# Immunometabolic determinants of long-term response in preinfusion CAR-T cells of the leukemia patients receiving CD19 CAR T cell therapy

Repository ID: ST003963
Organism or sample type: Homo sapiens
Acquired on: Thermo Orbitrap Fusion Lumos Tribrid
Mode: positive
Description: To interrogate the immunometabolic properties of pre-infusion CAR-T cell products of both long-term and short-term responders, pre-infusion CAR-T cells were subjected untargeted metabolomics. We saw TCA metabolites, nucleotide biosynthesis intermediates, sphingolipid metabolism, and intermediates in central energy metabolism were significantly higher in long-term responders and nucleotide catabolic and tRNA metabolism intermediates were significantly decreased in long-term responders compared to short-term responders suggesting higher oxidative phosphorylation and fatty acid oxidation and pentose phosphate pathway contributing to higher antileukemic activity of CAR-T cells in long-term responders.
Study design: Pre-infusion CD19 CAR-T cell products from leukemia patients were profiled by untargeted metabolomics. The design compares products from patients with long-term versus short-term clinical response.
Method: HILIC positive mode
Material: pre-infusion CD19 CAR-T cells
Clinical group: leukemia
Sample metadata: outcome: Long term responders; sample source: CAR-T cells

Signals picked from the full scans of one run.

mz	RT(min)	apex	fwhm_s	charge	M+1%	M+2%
378.0579	9.33	1.2e5	3	-	-	-
261.0372	9.33	9.8e4	4	-	-	-
124.0523	9.34	7.6e5	6	-	-	-
444.0316	9.34	3.3e5	4	-	-	-
184.0638	9.36	3.8e5	19	-	-	-
185.0706	9.36	1.4e5	17	-	-	-
333.0583	9.36	1.3e5	5	-	-	-
111.0552	9.36	3.5e5	54	-	-	-
86.0964	9.36	1.9e5	26	-	-	-
120.1019	9.37	7.1e5	13	-	-	-
102.0913	9.37	5.5e5	20	-	-	-
367.1393	9.37	3.3e5	15	-	-	-
184.0812	9.37	2.7e5	19	-	-	-
154.0444	9.37	2.3e5	125	-	-	-
347.0744	9.37	1.5e5	19	-	-	-
250.0935	9.38	1.5e5	9	-	-	-
298.0970	9.38	1.2e5	10	-	-	-
362.0630	9.38	1.2e5	3	-	-	-
389.1213	9.38	1.1e5	8	-	-	-
264.0475	9.38	9.5e4	16	-	-	-
399.1445	9.39	9.8e5	11	-	-	-
291.1301	9.39	6.6e5	4	1	14	-
340.0809	9.39	5.7e5	3	-	-	-
353.0327	9.39	1.6e5	18	-	-	-
246.1086	9.39	1.5e5	6	-	-	-
350.8577	9.39	1.0e5	20	-	-	-
298.0528	9.41	1.9e5	7	-	-	-
266.0885	9.42	1.8e5	26	-	-	-
400.1475	9.42	1.7e5	10	-	-	-
241.0312	9.42	1.7e5	8	-	-	-
137.0709	9.43	1.1e5	14	-	-	-
238.0935	9.43	1.1e5	7	-	-	-
326.0144	9.44	3.0e5	16	-	-	-
304.0325	9.44	2.5e5	17	-	-	-
324.9283	9.45	1.7e5	20	-	-	-
123.0553	9.46	6.8e5	17	-	-	-
378.0446	9.46	1.3e5	5	-	-	-
124.0523	9.49	8.2e5	10	-	-	-
123.0553	9.49	7.2e5	5	-	-	-
406.1458	9.49	2.0e5	4	-	-	-
141.9833	9.49	2.0e5	152	-	-	-
444.0318	9.50	4.1e5	7	-	-	-
606.0843	9.50	2.1e5	3	-	-	-
236.9571	9.51	2.6e5	132	-	-	-
283.9673	9.51	1.2e5	20	-	-	-
202.9942	9.51	1.9e5	149	-	-	-
293.9075	9.52	2.8e5	31	-	-	-
640.0452	9.53	4.1e5	3	1	17	-
404.0255	9.54	2.4e5	15	-	-	-
295.9030	9.54	1.0e5	28	-	-	-
238.9526	9.56	1.1e5	27	-	-	-
74.0964	9.57	1.1e6	16	-	-	-
427.0952	9.57	5.0e5	5	1	18	12
449.0771	9.57	1.3e5	3	-	-	-
113.0709	9.58	3.0e5	153	-	-	-
484.1166	9.58	1.2e5	5	-	-	-
142.9481	9.58	5.1e5	21	-	-	-
262.9069	9.58	2.8e5	19	-	-	-
83.0603	9.59	4.8e5	3	-	-	-
354.8669	9.59	1.4e5	15	-	-	-
405.0096	9.60	3.9e5	4	-	-	-
603.0240	9.60	9.3e4	3	-	-	-
87.0917	9.61	5.2e5	32	-	-	-
275.9346	9.61	3.1e5	20	-	-	-
178.2855	9.61	1.1e5	5	-	-	-
598.0681	9.61	1.1e5	3	-	-	-
332.8851	9.62	1.6e5	21	-	-	-
430.8619	9.62	1.3e5	18	-	-	-
177.9577	9.62	1.2e5	13	-	-	-
613.1587	9.63	3.6e5	4	1	29	-
394.0870	9.63	2.1e5	6	-	-	-
195.9683	9.63	1.2e5	23	-	-	-
237.9789	9.64	1.5e5	29	-	-	-
218.9843	9.65	2.9e5	28	-	-	-
123.0553	9.66	7.8e5	6	-	-	-
414.8845	9.66	3.0e5	30	1	15	-
436.8662	9.66	1.5e5	39	-	-	-
338.8894	9.66	1.1e5	35	-	-	-
458.8483	9.66	1.0e5	34	-	-	-
379.9160	9.67	2.1e5	39	-	-	-
281.9390	9.70	3.1e5	32	-	-	-
224.0170	9.70	1.0e5	17	-	-	-
302.9993	9.70	1.0e5	14	-	-	-
124.0523	9.71	8.8e5	12	-	-	-
420.9302	9.71	2.3e5	19	1	36	31
205.0040	9.71	2.0e5	27	-	-	-
266.0639	9.71	1.2e5	11	-	-	-
259.9571	9.72	9.9e5	26	-	-	-
83.0603	9.72	4.9e5	19	-	-	-
357.9341	9.72	4.3e5	29	-	-	-
223.0024	9.72	2.7e5	22	1	19	-
301.9827	9.72	2.3e5	16	-	-	-
165.0425	9.72	1.0e5	9	-	-	-
382.9741	9.73	2.8e5	16	-	-	-
300.9842	9.73	2.1e5	26	-	-	-
165.0009	9.73	2.1e5	22	-	-	-
319.9695	9.73	1.7e5	20	-	-	-
220.9673	9.73	1.3e5	29	-	-	-
334.9181	9.73	1.3e5	30	-	-	-
183.0616	9.74	7.7e5	19	-	-	-
285.0479	9.74	2.0e5	13	-	-	-
286.0441	9.74	2.0e5	11	-	-	-
477.8801	9.74	1.5e5	17	-	-	-
279.0500	9.74	1.1e5	25	-	-	-
202.0562	9.74	5.2e5	16	-	-	-
322.0026	9.74	3.0e5	14	1	28	27
240.0120	9.74	2.8e5	20	-	-	-
344.9683	9.74	1.4e5	16	1	37	-
282.9885	9.74	1.2e5	26	-	-	-
266.0361	9.75	1.0e6	13	1	24	27
307.0628	9.75	8.2e5	13	1	31	30
143.0357	9.75	4.9e5	19	-	-	-
303.9919	9.75	3.4e5	12	1	29	30
277.9677	9.75	2.5e5	26	-	-	-
341.9477	9.75	1.6e5	14	1	33	-
359.9584	9.75	1.3e5	15	-	-	-
221.0173	9.75	1.1e5	22	-	-	-
284.0466	9.76	7.4e5	13	-	-	-
345.0183	9.76	4.1e5	14	1	35	27
138.0274	9.76	3.3e5	16	-	-	-
160.0455	9.76	3.1e5	20	-	-	-
243.9833	9.76	3.0e5	30	-	-	-
123.0404	9.76	2.9e5	16	-	-	-
267.0478	9.76	2.8e5	14	-	-	-
307.0128	9.76	2.5e5	11	-	-	-
200.0047	9.76	2.0e5	154	-	-	-
368.0328	9.76	1.1e5	12	-	-	-
340.9628	9.76	1.0e5	8	-	-	-
383.9753	9.76	9.7e4	15	-	-	-
302.9819	9.76	9.6e4	6	-	-	-
74.0964	9.77	1.0e6	6	-	-	-
154.9774	9.77	2.7e5	132	-	-	-
247.0041	9.77	2.4e5	23	-	-	-
260.9581	9.77	1.4e5	23	-	-	-
299.9865	9.78	4.3e5	21	-	-	-
282.0136	9.78	3.6e5	17	-	-	-
125.0251	9.78	3.5e5	17	-	-	-
185.0590	9.78	1.2e5	16	-	-	-
275.0249	9.78	1.1e5	24	-	-	-
123.0553	9.79	8.2e5	10	-	-	-
223.9989	9.79	3.2e5	22	-	-	-
261.9546	9.79	1.3e5	24	-	-	-
204.0076	9.79	1.3e5	19	-	-	-
206.0274	9.79	9.9e4	21	-	-	-
186.0431	9.80	3.3e5	18	-	-	-
324.0152	9.80	1.0e5	25	-	-	-
179.9908	9.81	1.9e5	17	-	-	-
177.9808	9.81	1.1e5	135	-	-	-
87.0917	9.83	5.8e5	16	-	-	-
316.9075	9.84	1.8e5	31	-	-	-
124.0523	9.85	9.4e5	11	-	-	-
166.0547	9.87	3.8e5	18	-	-	-
202.0001	9.87	2.1e5	18	-	-	-
74.0964	9.88	9.3e5	5	-	-	-
74.0964	9.98	9.0e5	11	-	-	-
87.0916	9.98	5.4e5	3	-	-	-
196.0040	9.99	1.8e5	140	-	-	-
123.0553	10.01	9.4e5	8	-	-	-
127.0866	10.01	3.6e5	160	-	-	-
87.0916	10.09	6.2e5	2	-	-	-
337.1720	10.15	1.3e5	33	-	-	-
74.0964	10.16	8.4e5	5	-	-	-
122.0964	10.19	9.6e5	98	-	-	-
87.0916	10.19	6.1e5	8	-	-	-
123.0553	10.20	9.9e5	12	-	-	-
87.0917	10.32	6.1e5	6	1	5	-
74.0964	10.33	7.6e5	10	-	-	-
137.0709	10.34	1.3e5	60	-	-	-
87.0917	10.38	6.1e5	3	-	-	-
129.1022	10.40	4.1e5	127	-	-	-
87.0916	10.45	6.7e5	5	-	-	-
98.0712	10.45	2.5e5	2	-	-	-
371.1013	10.45	1.4e5	190	-	-	-
124.0868	10.45	1.3e5	5	-	-	-
204.9947	10.45	1.6e5	82	-	-	-
90.0913	10.46	4.4e5	71	-	-	-
129.1022	10.46	4.3e5	10	-	-	-
96.0443	10.46	4.2e5	4	-	-	-
111.0552	10.46	3.1e5	22	-	-	-
127.0866	10.47	3.8e5	21	-	-	-
74.0964	10.51	6.2e5	6	-	-	-
98.0712	10.51	1.6e5	3	-	-	-
165.9653	10.51	1.1e5	74	-	-	-
87.0917	10.60	7.0e5	11	-	-	-
96.0443	10.60	4.2e5	4	-	-	-
74.0964	10.63	7.0e5	4	-	-	-
96.0443	10.67	4.3e5	4	-	-	-
83.0603	10.67	4.2e5	14	-	-	-
74.0964	10.68	7.2e5	3	-	-	-
163.9684	10.68	1.9e5	79	-	-	-
96.0443	10.69	5.2e5	7	-	-	-
127.0866	10.71	4.1e5	8	-	-	-
74.0964	10.72	7.0e5	5	-	-	-
104.0706	10.73	3.3e5	7	-	-	-
87.0916	10.74	7.0e5	5	-	-	-
163.1329	10.74	1.2e5	114	-	-	-
329.0054	10.77	3.6e5	135	-	-	-
175.9853	10.77	2.7e5	152	-	-	-
127.0866	10.82	4.0e5	5	-	-	-
137.0709	10.83	1.6e5	18	-	-	-
